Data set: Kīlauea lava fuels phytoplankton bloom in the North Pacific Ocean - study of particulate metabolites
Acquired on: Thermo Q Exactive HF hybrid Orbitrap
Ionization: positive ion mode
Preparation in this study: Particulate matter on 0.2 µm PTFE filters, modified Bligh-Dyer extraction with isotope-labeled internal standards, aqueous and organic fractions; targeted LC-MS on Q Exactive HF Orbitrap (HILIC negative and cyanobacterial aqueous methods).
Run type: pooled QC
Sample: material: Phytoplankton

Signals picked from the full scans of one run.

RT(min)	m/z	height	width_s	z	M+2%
3.92	214.9000	4.4e4	6	-	-
3.92	222.6054	5.2e4	7	-	-
3.93	120.0238	6.4e5	1	-	-
3.93	142.1227	2.2e5	3	-	-
3.93	124.1122	1.4e5	3	-	-
3.93	153.0910	8.6e4	6	-	-
3.93	135.0805	4.1e4	6	-	-
3.93	111.5205	3.9e4	6	-	-
3.93	170.1175	5.9e5	3	1	-
3.93	188.1281	4.1e5	3	1	-
3.93	233.1859	2.0e5	3	1	-
3.93	210.1100	1.0e5	3	-	-
3.93	123.0457	3.6e4	23	-	-
3.94	109.1015	1.2e5	10	-	-
3.94	107.0859	6.4e4	6	-	-
3.94	111.5380	3.9e4	5	-	-
3.94	152.1070	3.2e4	3	-	-
3.94	146.0600	4.1e4	4	-	-
3.95	120.0238	5.8e5	2	-	-
3.96	99.0140	5.9e4	2	-	-
3.96	119.0857	3.3e4	4	-	-
3.96	184.5399	3.3e4	19	-	-
3.96	90.5074	3.2e4	68	-	-
3.97	130.1591	4.4e4	8	-	-
3.98	227.1480	8.6e4	5	-	-
3.98	279.0304	4.3e4	10	-	-
3.99	156.9906	2.6e5	11	-	-
4.00	433.0295	5.1e4	6	-	-
4.00	157.0859	4.1e4	7	-	-
4.01	120.0238	5.9e5	2	-	-
4.01	216.0953	1.3e5	12	-	-
4.02	214.0638	4.7e4	20	-	-
4.02	123.0457	4.9e4	3	-	-
4.03	119.0857	3.6e4	7	-	-
4.03	188.5634	2.0e5	4	2	-
4.03	111.5222	5.2e4	8	-	-
4.04	274.0895	4.5e4	16	-	-
4.04	418.2465	3.6e4	1	-	-
4.04	111.0205	5.8e5	4	-	-
4.04	120.0238	5.4e5	2	-	-
4.06	170.9802	3.5e4	3	-	-
4.07	212.1183	6.0e4	4	-	-
4.07	157.0858	3.7e4	4	-	-
4.07	279.1703	5.7e4	3	-	-
4.08	94.5471	4.9e4	11	-	-
4.08	214.1151	4.8e4	2	-	-
4.09	123.0457	4.7e4	6	-	-
4.09	174.1488	3.2e4	3	-	-
4.10	159.0062	3.9e4	189	-	-
4.11	111.5221	5.6e4	5	-	-
4.12	156.9906	2.2e5	3	-	-
4.12	99.0141	5.6e4	13	-	-
4.12	222.6055	4.7e4	4	-	-
4.13	111.0205	5.6e5	5	-	-
4.14	182.0669	3.9e4	3	-	-
4.14	476.3068	6.4e5	3	1	3
4.14	149.0233	3.1e5	12	-	-
4.14	459.2801	7.6e4	3	1	-
4.15	188.5634	1.9e5	5	-	-
4.15	504.3380	5.3e4	3	-	-
4.15	481.2620	3.8e4	3	-	-
4.16	120.0238	5.6e5	4	-	-
4.16	279.1703	4.5e4	4	-	-
4.17	111.0205	5.4e5	5	-	-
4.17	119.0857	3.1e4	9	-	-
4.18	188.5633	1.8e5	3	-	-
4.18	123.0457	5.2e4	5	-	-
4.18	102.0425	3.4e4	8	-	-
4.18	156.9906	2.4e5	11	-	-
4.19	111.9847	1.2e5	291	-	-
4.21	111.5221	6.3e4	6	-	-
4.21	157.0858	3.4e4	5	-	-
4.21	120.0238	5.1e5	2	-	-
4.21	112.5198	3.3e4	2	-	-
4.22	111.5379	4.0e4	7	-	-
4.22	490.2859	6.9e4	3	-	-
4.22	214.9001	3.1e4	13	-	-
4.23	120.0238	5.2e5	2	-	-
4.23	188.5633	1.8e5	2	-	-
4.23	123.0457	5.5e4	2	-	-
4.23	99.0140	5.0e4	3	-	-
4.23	100.5104	3.2e4	9	-	-
4.24	111.0205	5.4e5	2	-	-
4.24	157.0854	3.2e4	3	-	-
4.24	349.2234	9.8e4	3	1	-
4.26	120.0238	4.4e5	1	-	-
4.26	231.5669	4.6e4	2	-	-
4.26	188.5634	1.6e5	3	-	-
4.26	252.0802	1.2e5	3	2	-
4.26	382.1497	8.4e4	3	-	-
4.26	405.1350	8.3e4	2	-	-
4.27	111.5221	6.2e4	7	-	-
4.27	108.0578	7.5e4	303	-	-
4.28	111.0205	5.5e5	2	-	-
4.28	153.0547	5.7e4	5	-	-
4.28	111.5379	4.7e4	6	-	-
4.28	112.5197	3.4e4	8	-	-
4.29	99.0140	5.4e4	6	-	-
4.29	119.0856	3.2e4	3	-	-
4.30	188.5633	1.7e5	1	-	-
4.30	169.0088	5.3e4	57	-	-
4.31	137.9875	4.5e5	396	-	-
4.32	105.9541	2.9e5	5	-	-
4.32	144.5325	4.7e4	4	-	-
4.32	157.0859	3.8e4	6	-	-
4.32	147.9773	9.5e4	6	-	-
4.32	145.4338	4.3e4	6	-	-
4.32	109.5244	3.3e4	2	-	-
4.32	504.2649	3.2e4	2	-	-
4.33	103.9559	7.2e5	5	-	-
4.33	145.9792	2.5e5	4	-	-
4.33	191.9780	6.4e4	16	-	-
4.33	111.5379	4.4e4	3	-	-
4.33	189.9798	1.4e5	13	-	-
4.33	158.9978	3.9e4	5	-	-
4.34	123.9645	5.1e5	5	-	-
4.34	120.0238	4.6e5	6	-	-
4.34	123.0457	5.9e4	3	-	-
4.34	111.0205	5.9e5	10	-	-
4.34	214.9003	3.6e4	4	-	-
4.35	141.9834	6.3e4	41	-	-
4.35	112.0375	3.5e4	41	-	-
4.35	111.5378	3.4e4	2	-	-
4.36	216.0948	9.1e4	15	-	-
4.36	99.0139	4.0e4	3	-	-
4.36	214.1152	3.7e4	54	-	-
4.36	157.0858	3.6e4	4	-	-
4.37	149.0233	3.1e5	4	-	-
4.37	156.9906	2.5e5	4	-	-
4.37	188.5634	2.4e5	18	-	-
4.37	160.0304	1.2e5	170	-	-
4.37	222.6037	6.5e4	14	-	-
4.38	174.9946	1.4e5	400	-	-
4.38	123.0457	6.4e4	3	-	-
4.38	222.6056	5.0e4	4	-	-
4.39	170.4693	8.7e4	110	-	-
4.39	111.5217	4.7e4	4	-	-
4.39	141.9834	5.9e4	3	-	-
4.40	216.0964	1.0e5	55	-	-
4.41	156.9906	2.4e5	3	-	-
4.42	120.0238	4.4e5	4	-	-
4.42	111.5379	4.6e4	4	-	-
4.43	167.9820	4.6e4	163	-	-
4.43	214.0639	4.3e4	20	-	-
4.44	123.0455	6.5e4	2	-	-
4.44	111.5222	6.2e4	8	-	-
4.44	99.0141	4.1e4	5	-	-
4.44	313.2485	4.2e4	2	-	-
4.44	589.3560	4.2e4	2	-	-
4.44	157.0855	3.4e4	2	-	-
4.45	567.3742	5.4e5	2	1	6
4.45	303.1641	1.0e5	3	2	-
4.46	462.2729	4.7e4	2	-	-
4.46	99.0140	4.3e4	1	-	-
4.46	156.9906	2.6e5	7	-	-
4.46	111.5380	5.7e4	2	-	-
4.47	123.0457	4.8e4	2	-	-
4.48	120.0238	4.2e5	5	-	-
4.48	99.0140	4.3e4	2	-	-
4.49	283.0059	3.3e4	30	-	-
4.51	520.3332	4.1e5	3	1	4
4.51	149.0233	2.8e5	9	-	-
4.51	503.3064	4.5e4	3	-	-
4.51	157.0859	4.0e4	4	-	-
4.53	99.0140	3.9e4	3	-	-
4.53	123.0458	7.0e4	4	-	-
4.54	102.0426	3.4e4	13	-	-
4.54	152.0361	7.2e4	86	-	-
4.55	249.1536	7.1e4	3	-	-
4.55	232.1269	3.7e4	2	-	-
4.56	120.0238	3.6e5	3	-	-
4.56	123.0458	7.2e4	1	-	-
4.57	94.5459	8.3e4	23	-	-
4.58	534.3123	5.0e4	2	-	-
4.59	120.0238	4.0e5	4	-	-
4.59	222.6047	5.0e4	4	-	-
4.61	99.5316	2.4e5	12	-	-
4.61	222.1125	1.5e5	849	1	-
4.62	149.0233	2.7e5	6	-	-
4.62	381.1374	4.6e4	3	-	-
4.63	156.9906	2.5e5	4	-	-
4.64	176.9916	5.7e4	93	-	-
4.64	170.9803	3.3e4	5	-	-
4.64	90.5074	3.8e4	6	-	-
4.65	131.9743	3.0e5	42	-	-
4.65	156.9906	2.4e5	3	-	-
4.67	111.0206	6.0e5	16	-	-
4.67	120.0238	3.6e5	2	-	-
4.68	149.0234	2.7e5	13	-	-
4.68	188.5634	2.2e5	3	-	-
4.68	111.5222	5.9e4	12	-	-
4.69	188.5634	2.3e5	2	-	-
4.69	281.2224	8.6e4	3	-	-
4.69	99.0140	3.8e4	5	-	-
4.70	120.0238	3.3e5	2	-	-
4.70	156.9907	2.6e5	9	-	-
4.71	123.0458	8.5e4	9	-	-
4.71	193.1020	3.7e4	2	-	-
4.73	119.0856	3.2e4	5	-	-
4.73	222.6052	4.9e4	3	-	-
